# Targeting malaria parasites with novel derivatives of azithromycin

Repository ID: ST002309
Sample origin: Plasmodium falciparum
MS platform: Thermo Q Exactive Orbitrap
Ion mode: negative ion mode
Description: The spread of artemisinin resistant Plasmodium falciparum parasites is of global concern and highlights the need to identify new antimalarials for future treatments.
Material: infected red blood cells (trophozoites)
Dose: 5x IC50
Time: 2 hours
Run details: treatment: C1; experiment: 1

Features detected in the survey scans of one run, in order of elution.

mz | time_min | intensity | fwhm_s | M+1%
308.125 | 5.21 | 3.6e4 | 5 | -
303.909 | 5.26 | 3.5e4 | 7 | -
699.496 | 5.27 | 4.9e4 | 23 | -
112.015 | 5.27 | 4.1e4 | 53 | -
267.114 | 5.29 | 4.6e4 | 35 | -
187.007 | 5.29 | 3.6e4 | 11 | -
206.047 | 5.30 | 9.4e4 | 157 | -
290.029 | 5.30 | 4.7e4 | 28 | -
250.037 | 5.32 | 8.1e4 | 150 | -
116.935 | 5.34 | 3.9e4 | 15 | -
96.970 | 5.35 | 5.1e4 | 21 | -
170.997 | 5.40 | 6.2e4 | 77 | -
377.983 | 5.42 | 4.9e4 | 36 | -
844.607 | 5.53 | 1.6e5 | 7 | -
116.929 | 5.59 | 1.5e5 | 145 | -
325.904 | 5.63 | 4.4e4 | 5 | -
165.039 | 5.63 | 4.1e4 | 7 | -
789.780 | 5.66 | 3.6e4 | 7 | -
844.620 | 5.67 | 1.2e5 | 6 | -
747.789 | 5.72 | 4.7e4 | 15 | -
355.873 | 5.74 | 4.5e4 | 3 | -
454.231 | 5.75 | 5.2e4 | 7 | -
391.209 | 5.75 | 4.0e4 | 7 | -
135.045 | 5.75 | 3.8e4 | 9 | -
171.012 | 5.77 | 1.2e5 | 32 | -
283.119 | 5.77 | 9.9e4 | 39 | -
288.157 | 5.77 | 8.0e4 | 29 | -
215.140 | 5.77 | 7.3e4 | 12 | -
474.236 | 5.79 | 9.3e4 | 9 | -
236.614 | 5.79 | 3.8e4 | 7 | -
655.290 | 5.79 | 3.4e4 | 8 | -
101.061 | 5.80 | 4.3e4 | 19 | -
1003.667 | 5.80 | 4.1e4 | 11 | -
354.052 | 5.82 | 1.4e5 | 25 | -
190.054 | 5.82 | 6.4e4 | 21 | -
992.691 | 5.82 | 3.8e4 | 5 | -
716.788 | 5.85 | 6.0e4 | 24 | -
375.031 | 5.85 | 5.4e4 | 21 | -
641.825 | 5.85 | 4.7e4 | 10 | -
614.393 | 5.85 | 4.2e4 | 15 | -
451.878 | 5.87 | 3.4e4 | 6 | -
420.877 | 5.89 | 5.3e4 | 30 | -
950.689 | 5.90 | 6.1e4 | 26 | -
747.789 | 5.90 | 5.1e4 | 8 | -
560.817 | 5.90 | 3.5e4 | 17 | -
116.934 | 5.90 | 3.4e4 | 4 | -
714.815 | 5.92 | 3.5e4 | 9 | -
719.764 | 5.94 | 5.1e4 | 10 | -
559.814 | 5.95 | 3.0e5 | 104 | -
767.415 | 5.95 | 4.7e4 | 18 | -
224.166 | 5.95 | 4.1e4 | 9 | -
694.807 | 5.97 | 6.4e4 | 42 | -
176.976 | 5.97 | 4.4e4 | 5 | -
825.227 | 5.97 | 4.4e4 | 18 | -
719.263 | 6.00 | 5.6e4 | 14 | -
908.708 | 6.02 | 1.8e5 | 111 | -
789.405 | 6.02 | 4.0e4 | 11 | -
838.058 | 6.04 | 4.4e4 | 3 | -
579.812 | 6.05 | 2.8e5 | 106 | 12
685.777 | 6.05 | 2.3e5 | 96 | -
749.761 | 6.05 | 6.2e4 | 31 | -
599.832 | 6.05 | 5.9e4 | 4 | -
507.835 | 6.07 | 8.2e4 | 82 | -
176.976 | 6.07 | 5.2e4 | 17 | -
389.877 | 6.08 | 2.3e5 | 114 | -
844.572 | 6.12 | 4.3e4 | 15 | -
632.794 | 6.13 | 1.8e5 | 92 | 13
504.860 | 6.13 | 5.6e4 | 4 | -
813.734 | 6.13 | 5.3e4 | 19 | -
100.997 | 6.13 | 4.6e4 | 8 | -
442.863 | 6.15 | 5.8e4 | 43 | -
108.996 | 6.17 | 3.5e4 | 17 | -
508.837 | 6.18 | 5.3e4 | 14 | -
116.935 | 6.18 | 4.0e4 | 24 | -
614.801 | 6.20 | 4.9e4 | 98 | -
560.317 | 6.20 | 4.8e4 | 24 | -
186.972 | 6.20 | 4.6e4 | 51 | -
789.780 | 6.20 | 4.0e4 | 11 | -
787.532 | 6.22 | 4.3e4 | 8 | -
683.817 | 6.22 | 3.9e4 | 12 | -
431.868 | 6.23 | 1.5e5 | 103 | -
495.842 | 6.23 | 7.8e4 | 37 | -
772.246 | 6.23 | 3.8e4 | 6 | -
101.989 | 6.25 | 5.9e4 | 107 | -
716.788 | 6.25 | 4.8e4 | 7 | -
100.997 | 6.25 | 4.1e4 | 12 | -
842.759 | 6.25 | 3.6e4 | 10 | -
158.991 | 6.27 | 5.3e4 | 26 | -
504.860 | 6.27 | 4.8e4 | 8 | -
102.990 | 6.27 | 4.4e4 | 29 | -
238.109 | 6.27 | 4.0e4 | 27 | -
375.031 | 6.28 | 5.1e4 | 11 | -
754.081 | 6.30 | 6.0e4 | 8 | -
747.790 | 6.30 | 5.2e4 | 4 | -
741.528 | 6.30 | 3.7e4 | 5 | -
810.528 | 6.32 | 6.9e4 | 51 | -
134.047 | 6.33 | 8.7e4 | 7 | -
221.093 | 6.33 | 5.8e4 | 7 | -
190.054 | 6.33 | 4.8e4 | 6 | -
844.567 | 6.33 | 3.4e4 | 6 | -
201.125 | 6.35 | 2.1e5 | 9 | 15
231.135 | 6.35 | 1.2e5 | 8 | -
129.056 | 6.35 | 9.5e4 | 8 | -
172.134 | 6.35 | 7.4e4 | 5 | -
235.109 | 6.35 | 3.6e4 | 7 | -
236.615 | 6.37 | 1.0e5 | 5 | 15
185.971 | 6.38 | 7.7e4 | 98 | -
124.972 | 6.38 | 3.6e4 | 6 | -
157.051 | 6.38 | 3.5e4 | 24 | -
248.058 | 6.40 | 1.2e5 | 10 | -
727.780 | 6.40 | 5.3e4 | 8 | -
496.218 | 6.40 | 4.0e4 | 5 | -
292.048 | 6.42 | 2.1e5 | 9 | -
419.994 | 6.42 | 1.2e5 | 8 | -
314.029 | 6.42 | 8.6e4 | 7 | -
525.957 | 6.42 | 7.2e4 | 8 | -
565.950 | 6.42 | 5.7e4 | 6 | -
332.040 | 6.42 | 4.9e4 | 11 | -
560.817 | 6.42 | 4.5e4 | 8 | -
630.834 | 6.42 | 4.5e4 | 5 | -
354.022 | 6.43 | 1.2e5 | 9 | -
138.056 | 6.43 | 8.4e4 | 14 | -
459.986 | 6.43 | 6.7e4 | 9 | -
769.772 | 6.43 | 6.6e4 | 5 | -
992.688 | 6.43 | 4.4e4 | 6 | -
939.701 | 6.43 | 3.4e4 | 7 | -
1056.649 | 6.45 | 3.9e4 | 10 | -
270.065 | 6.45 | 3.7e4 | 9 | -
886.726 | 6.47 | 7.6e4 | 62 | -
705.798 | 6.47 | 6.6e4 | 10 | -
826.730 | 6.47 | 6.6e4 | 68 | -
864.725 | 6.47 | 5.0e4 | 14 | -
143.035 | 6.47 | 4.1e4 | 17 | -
802.743 | 6.48 | 1.5e5 | 97 | -
115.001 | 6.48 | 1.4e5 | 85 | -
453.850 | 6.48 | 1.3e5 | 107 | -
96.988 | 6.48 | 1.2e5 | 116 | -
613.800 | 6.48 | 1.1e5 | 104 | -
675.390 | 6.48 | 7.5e4 | 22 | 54
420.878 | 6.48 | 6.3e4 | 16 | -
613.389 | 6.50 | 2.5e5 | 27 | -
780.760 | 6.50 | 5.7e4 | 56 | -
697.372 | 6.50 | 3.7e4 | 15 | 37
101.981 | 6.50 | 3.4e4 | 14 | -
732.092 | 6.52 | 5.1e4 | 8 | -
950.689 | 6.53 | 6.7e4 | 25 | -
145.979 | 6.55 | 7.2e4 | 75 | -
119.050 | 6.55 | 4.1e4 | 8 | -
267.147 | 6.57 | 1.1e5 | 50 | -
614.393 | 6.57 | 1.0e5 | 20 | 29
897.706 | 6.58 | 1.2e5 | 62 | -
825.729 | 6.58 | 1.1e5 | 110 | -
719.263 | 6.58 | 5.1e4 | 39 | -
792.243 | 6.58 | 3.5e4 | 12 | -
129.017 | 6.58 | 3.5e4 | 12 | -
601.806 | 6.60 | 9.8e4 | 51 | -
760.753 | 6.60 | 6.9e4 | 22 | -
736.798 | 6.60 | 6.6e4 | 34 | -
866.716 | 6.62 | 5.2e4 | 9 | -
673.481 | 6.62 | 4.8e4 | 9 | -
250.940 | 6.63 | 9.3e4 | 95 | -
473.860 | 6.65 | 1.2e5 | 92 | -
246.943 | 6.65 | 1.0e5 | 117 | -
749.761 | 6.65 | 6.0e4 | 20 | -
1089.636 | 6.65 | 3.7e4 | 15 | -
459.327 | 6.65 | 3.6e4 | 7 | -
368.884 | 6.67 | 9.6e4 | 83 | -
811.533 | 6.67 | 4.1e4 | 17 | -
665.779 | 6.68 | 2.6e5 | 100 | -
590.815 | 6.68 | 1.6e5 | 120 | -
758.758 | 6.68 | 6.6e4 | 17 | -
621.815 | 6.70 | 9.8e4 | 66 | -
683.440 | 6.70 | 7.1e4 | 26 | -
789.404 | 6.70 | 6.2e4 | 7 | -
580.314 | 6.70 | 5.1e4 | 24 | -
771.743 | 6.72 | 1.7e5 | 92 | -
739.260 | 6.72 | 5.0e4 | 24 | 83
760.514 | 6.72 | 3.5e4 | 7 | -
833.743 | 6.73 | 6.0e4 | 14 | -
972.680 | 6.73 | 4.1e4 | 8 | -
348.388 | 6.75 | 1.9e5 | 104 | -
229.935 | 6.75 | 1.1e5 | 113 | -
970.685 | 6.75 | 8.2e4 | 101 | -
441.864 | 6.75 | 7.1e4 | 114 | -
716.788 | 6.75 | 5.8e4 | 7 | -
813.735 | 6.75 | 5.0e4 | 12 | -
91.639 | 6.75 | 4.9e4 | 103 | -
809.789 | 6.75 | 3.6e4 | 15 | -
738.759 | 6.77 | 1.8e5 | 97 | -
568.833 | 6.77 | 1.4e5 | 114 | -
754.082 | 6.77 | 6.5e4 | 12 | -
1003.669 | 6.77 | 4.8e4 | 15 | -
822.750 | 6.77 | 4.5e4 | 12 | -
860.047 | 6.77 | 3.5e4 | 20 | -
1014.672 | 6.78 | 2.0e5 | 109 | -
207.954 | 6.78 | 8.2e4 | 107 | -
630.833 | 6.78 | 4.5e4 | 27 | -
1056.654 | 6.78 | 3.9e4 | 11 | -
983.671 | 6.80 | 8.1e4 | 43 | -
800.771 | 6.80 | 3.8e4 | 26 | -
268.924 | 6.82 | 2.5e5 | 134 | -
864.722 | 6.82 | 5.8e4 | 6 | -
780.758 | 6.82 | 5.6e4 | 17 | -
855.726 | 6.82 | 5.6e4 | 7 | -
641.823 | 6.82 | 5.1e4 | 6 | -
727.779 | 6.82 | 3.8e4 | 11 | -
652.790 | 6.83 | 8.5e4 | 43 | -
788.542 | 6.83 | 6.2e4 | 58 | 45
758.772 | 6.83 | 6.0e4 | 37 | -
808.512 | 6.83 | 3.8e4 | 7 | -
686.278 | 6.85 | 5.2e4 | 9 | -
866.717 | 6.85 | 4.2e4 | 9 | -
314.900 | 6.87 | 1.8e5 | 110 | -
696.777 | 6.87 | 1.0e5 | 98 | -
123.971 | 6.87 | 5.1e4 | 12 | -
311.169 | 6.87 | 4.7e4 | 8 | -
633.297 | 6.87 | 4.3e4 | 9 | 60
212.075 | 6.87 | 4.1e4 | 5 | -
844.572 | 6.87 | 3.6e4 | 6 | -
666.782 | 6.87 | 3.4e4 | 7 | -
791.741 | 6.88 | 1.5e5 | 88 | -
295.405 | 6.88 | 8.4e4 | 20 | -
190.944 | 6.88 | 7.9e4 | 95 | -
557.842 | 6.88 | 6.5e4 | 32 | -
171.012 | 6.88 | 5.7e4 | 11 | -
103.999 | 6.88 | 3.4e4 | 5 | -
228.955 | 6.90 | 1.2e5 | 120 | -
515.851 | 6.90 | 9.8e4 | 41 | -
931.693 | 6.90 | 7.1e4 | 48 | -
283.119 | 6.90 | 5.2e4 | 6 | -
401.370 | 6.92 | 1.7e5 | 110 | -
462.869 | 6.92 | 1.7e5 | 108 | -
336.897 | 6.92 | 1.5e5 | 96 | -
348.888 | 6.92 | 1.2e5 | 89 | -
707.770 | 6.92 | 7.1e4 | 14 | -
325.904 | 6.92 | 4.3e4 | 16 | -
792.243 | 6.92 | 4.1e4 | 11 | -
375.031 | 6.92 | 3.5e4 | 5 | -
157.051 | 6.92 | 3.5e4 | 7 | -
354.053 | 6.93 | 5.3e4 | 14 | -
560.317 | 6.93 | 4.8e4 | 24 | -
335.900 | 6.95 | 1.1e5 | 114 | -
666.281 | 6.97 | 6.6e4 | 18 | -
547.828 | 6.97 | 4.3e4 | 11 | -
1015.673 | 6.97 | 3.8e4 | 7 | -
844.725 | 6.98 | 1.3e5 | 88 | -
663.806 | 6.98 | 8.1e4 | 30 | -
610.824 | 6.98 | 8.1e4 | 40 | -
504.859 | 6.98 | 5.5e4 | 4 | -
311.169 | 6.98 | 5.4e4 | 4 | -
895.368 | 6.98 | 4.0e4 | 7 | -
772.245 | 6.98 | 3.8e4 | 17 | -
654.788 | 7.00 | 1.5e5 | 93 | -
599.833 | 7.00 | 6.4e4 | 9 | -
877.707 | 7.02 | 1.0e5 | 90 | -
747.788 | 7.02 | 5.4e4 | 18 | -
580.315 | 7.02 | 4.3e4 | 15 | -
308.125 | 7.02 | 3.8e4 | 23 | -
736.797 | 7.03 | 6.6e4 | 19 | -
676.394 | 7.03 | 3.8e4 | 7 | -
524.869 | 7.03 | 3.8e4 | 8 | -
697.372 | 7.03 | 3.5e4 | 17 | -
356.904 | 7.05 | 2.3e5 | 126 | -
368.384 | 7.05 | 1.5e5 | 115 | -
674.797 | 7.05 | 1.0e5 | 15 | -
643.797 | 7.05 | 7.4e4 | 43 | -
613.299 | 7.05 | 6.3e4 | 13 | -
146.980 | 7.05 | 4.1e4 | 15 | -
972.683 | 7.05 | 3.8e4 | 17 | -
769.770 | 7.05 | 3.8e4 | 21 | -
115.040 | 7.05 | 3.5e4 | 9 | -
408.855 | 7.05 | 3.4e4 | 14 | -
526.836 | 7.07 | 1.5e5 | 106 | -
767.414 | 7.07 | 5.7e4 | 9 | -
296.908 | 7.07 | 5.1e4 | 89 | -
508.837 | 7.10 | 4.8e4 | 38 | -
402.872 | 7.12 | 8.9e4 | 103 | -
537.833 | 7.12 | 8.4e4 | 96 | -
485.853 | 7.12 | 6.0e4 | 11 | 26
683.817 | 7.12 | 5.4e4 | 6 | -
440.887 | 7.13 | 2.0e5 | 124 | -
1098.654 | 7.13 | 1.0e5 | 102 | -
230.936 | 7.13 | 7.5e4 | 83 | -
719.764 | 7.13 | 5.5e4 | 20 | -
208.954 | 7.13 | 5.1e4 | 15 | -
168.050 | 7.13 | 3.9e4 | 14 | -
325.184 | 7.13 | 3.5e4 | 11 | -
1036.654 | 7.15 | 1.7e5 | 100 | -
1116.639 | 7.15 | 4.7e4 | 53 | -
401.871 | 7.17 | 2.4e5 | 123 | -
217.119 | 7.17 | 1.1e5 | 41 | -
580.816 | 7.17 | 4.5e4 | 8 | -
189.943 | 7.18 | 1.2e5 | 108 | -
764.517 | 7.20 | 3.8e4 | 9 | -
103.015 | 7.20 | 3.7e4 | 4 | -
303.909 | 7.22 | 9.2e4 | 54 | -
314.918 | 7.22 | 4.4e4 | 80 | -
758.764 | 7.23 | 5.7e4 | 20 | -
719.764 | 7.23 | 5.6e4 | 8 | -
495.841 | 7.23 | 5.5e4 | 20 | -
303.037 | 7.23 | 3.5e4 | 15 | -
420.877 | 7.25 | 6.2e4 | 10 | -
254.221 | 7.25 | 5.8e4 | 13 | -
694.806 | 7.25 | 5.4e4 | 5 | -
312.011 | 7.25 | 5.2e4 | 27 | -
490.875 | 7.25 | 3.9e4 | 11 | -
228.970 | 7.25 | 3.7e4 | 7 | -
100.997 | 7.25 | 3.7e4 | 10 | -
94.981 | 7.27 | 1.4e5 | 145 | -
418.187 | 7.28 | 4.4e4 | 8 | -
143.035 | 7.28 | 4.0e4 | 14 | -
253.144 | 7.28 | 3.6e4 | 22 | -
185.155 | 7.30 | 3.4e4 | 8 | -
96.988 | 7.32 | 9.6e4 | 4 | -
250.145 | 7.32 | 5.3e4 | 6 | -
702.515 | 7.32 | 4.7e4 | 7 | -
342.135 | 7.32 | 3.9e4 | 11 | -
213.161 | 7.32 | 3.7e4 | 7 | -
795.560 | 7.32 | 3.6e4 | 13 | -
171.012 | 7.33 | 2.9e5 | 10 | -
381.203 | 7.33 | 1.8e5 | 47 | -
236.105 | 7.33 | 1.1e5 | 36 | -
241.218 | 7.33 | 8.8e4 | 29 | -
222.086 | 7.33 | 8.0e4 | 19 | -
220.147 | 7.33 | 7.9e4 | 15 | -
311.169 | 7.33 | 5.2e4 | 8 | -
194.054 | 7.35 | 1.1e5 | 10 | -
652.787 | 7.35 | 9.5e4 | 14 | -
623.350 | 7.35 | 6.7e4 | 4 | -
281.140 | 7.35 | 6.0e4 | 13 | -
133.066 | 7.35 | 4.1e4 | 10 | -
135.971 | 7.35 | 3.9e4 | 4 | -
227.202 | 7.36 | 1.2e5 | 43 | -
129.092 | 7.36 | 1.0e5 | 22 | -
248.080 | 7.36 | 8.7e4 | 12 | -
160.077 | 7.36 | 4.3e4 | 10 | -
325.156 | 7.36 | 4.2e4 | 9 | -
173.118 | 7.38 | 1.0e5 | 8 | -
386.181 | 7.38 | 8.5e4 | 10 | -
265.148 | 7.38 | 5.7e4 | 8 | -
185.119 | 7.38 | 5.3e4 | 7 | -
149.061 | 7.38 | 5.1e4 | 8 | -
601.258 | 7.39 | 1.6e5 | 7 | -
227.093 | 7.39 | 1.4e5 | 9 | -
763.561 | 7.39 | 1.4e5 | 36 | 34
130.931 | 7.39 | 9.4e4 | 7 | -
110.025 | 7.41 | 2.3e5 | 6 | -
728.532 | 7.41 | 1.6e5 | 17 | 45
277.144 | 7.41 | 1.6e5 | 46 | 17
227.129 | 7.41 | 1.5e5 | 11 | -
221.155 | 7.41 | 1.4e5 | 46 | -
183.103 | 7.41 | 1.4e5 | 10 | -
805.444 | 7.41 | 1.3e5 | 6 | -
182.010 | 7.41 | 1.3e5 | 45 | -
269.249 | 7.41 | 1.2e5 | 26 | -
171.139 | 7.41 | 1.1e5 | 24 | -
241.072 | 7.41 | 9.4e4 | 7 | -
537.317 | 7.41 | 9.1e4 | 7 | -
747.240 | 7.41 | 7.9e4 | 7 | -
641.275 | 7.43 | 2.9e5 | 6 | -
239.140 | 7.43 | 2.1e5 | 31 | -
238.108 | 7.43 | 1.6e5 | 7 | -
725.257 | 7.43 | 1.5e5 | 5 | -
171.103 | 7.43 | 1.5e5 | 11 | -
157.087 | 7.43 | 1.3e5 | 9 | -
131.071 | 7.43 | 1.3e5 | 6 | -
853.203 | 7.43 | 1.2e5 | 5 | -
663.257 | 7.44 | 1.6e5 | 7 | -
199.098 | 7.44 | 1.6e5 | 6 | -
112.833 | 7.44 | 1.6e5 | 5 | -
951.426 | 7.44 | 1.5e5 | 5 | -
189.113 | 7.44 | 1.4e5 | 6 | -
260.129 | 7.46 | 2.8e5 | 6 | -
207.150 | 7.46 | 2.3e5 | 6 | -
867.443 | 7.46 | 7.8e4 | 5 | -
823.480 | 7.47 | 2.8e5 | 6 | -
497.334 | 7.47 | 2.6e5 | 6 | -
135.045 | 7.47 | 2.5e5 | 6 | -
513.831 | 7.47 | 2.1e5 | 5 | -
159.066 | 7.47 | 1.1e5 | 6 | -
187.061 | 7.47 | 9.9e4 | 6 | -
286.178 | 7.47 | 9.7e4 | 4 | -
128.333 | 7.47 | 8.1e4 | 6 | -
173.081 | 7.47 | 7.6e4 | 5 | -
92.067 | 7.47 | 5.5e4 | 9 | -
152.072 | 7.49 | 2.7e5 | 6 | -
903.663 | 7.49 | 2.7e5 | 3 | -
187.098 | 7.49 | 2.5e5 | 4 | -
281.153 | 7.49 | 1.3e5 | 7 | -
229.109 | 7.49 | 1.2e5 | 4 | -
185.082 | 7.49 | 1.2e5 | 7 | -
155.035 | 7.49 | 1.1e5 | 4 | -
713.474 | 7.49 | 9.7e4 | 7 | -
186.114 | 7.49 | 9.3e4 | 6 | -
325.179 | 7.49 | 9.1e4 | 5 | -
213.077 | 7.49 | 8.9e4 | 6 | -
332.040 | 7.50 | 2.9e5 | 3 | -
366.214 | 7.50 | 2.3e5 | 4 | -
213.114 | 7.50 | 1.8e5 | 6 | -
428.183 | 7.50 | 1.8e5 | 3 | -
